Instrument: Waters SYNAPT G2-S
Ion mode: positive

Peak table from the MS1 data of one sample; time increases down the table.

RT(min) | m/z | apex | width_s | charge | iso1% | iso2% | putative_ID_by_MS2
20.26 | 279.280 | 6.4e2 | 3 | - | - | - |
20.27 | 334.339 | 1.0e3 | 32 | - | - | - |
20.28 | 479.277 | 5.5e2 | 2 | 1 | 27 | - |
20.28 | 333.336 | 8.4e3 | 37 | - | - | - |
20.28 | 473.823 | 5.3e2 | 3 | - | - | - |
20.29 | 281.052 | 4.9e2 | 14 | - | - | - |
20.29 | 240.270 | 1.1e3 | 26 | 1 | 23 | - |
20.29 | 288.254 | 7.0e2 | 6 | - | - | - |
20.31 | 355.072 | 6.2e2 | 4 | - | - | - |
20.34 | 319.284 | 5.0e2 | 6 | 1 | 35 | - |
20.36 | 515.348 | 7.7e2 | 9 | - | - | - |
20.40 | 846.129 | 4.9e2 | 2 | - | - | - |
20.42 | 769.127 | 5.3e2 | 5 | - | - | - |
20.42 | 332.269 | 5.3e2 | 1 | - | - | - |
20.44 | 826.158 | 6.2e2 | 2 | - | - | - |
20.45 | 407.223 | 4.8e2 | 6 | - | - | - |
20.46 | 876.216 | 6.3e2 | 1 | - | - | - |
20.49 | 847.136 | 5.8e2 | 5 | - | - | - |
20.49 | 281.052 | 4.8e2 | 4 | - | - | - |
20.49 | 824.150 | 1.4e4 | 12 | - | - | - | Propionyl-CoA, C24H40N7O17P3S [M+H]+
20.49 | 768.124 | 2.4e3 | 11 | - | - | - |
20.49 | 575.283 | 2.3e3 | 7 | - | - | - |
20.49 | 876.222 | 6.3e2 | 4 | - | - | - |
20.50 | 539.212 | 8.0e2 | 3 | - | - | - |
20.50 | 576.286 | 6.1e2 | 5 | 1 | 29 | - |
20.50 | 517.230 | 5.4e2 | 7 | - | - | - |
20.50 | 534.256 | 4.0e3 | 5 | 1 | 23 | - |
20.50 | 852.145 | 6.6e2 | 5 | - | - | - |
20.51 | 826.151 | 1.2e3 | 10 | - | - | - |
20.51 | 431.552 | 9.3e2 | 10 | - | - | - |
20.51 | 433.255 | 5.5e2 | 5 | - | - | - |
20.52 | 846.132 | 1.5e3 | 9 | - | - | - |
20.53 | 825.153 | 3.0e3 | 12 | - | - | - |
20.53 | 862.096 | 6.6e2 | 8 | - | - | - |
20.54 | 559.381 | 4.9e2 | 8 | - | - | - |
20.57 | 450.820 | 4.9e2 | 12 | - | - | - |
20.58 | 385.293 | 9.7e2 | 11 | - | - | - |
20.58 | 434.241 | 5.4e2 | 4 | - | - | - |
20.58 | 524.307 | 4.9e2 | 2 | - | - | - |
20.59 | 826.159 | 6.7e2 | 8 | - | - | - |
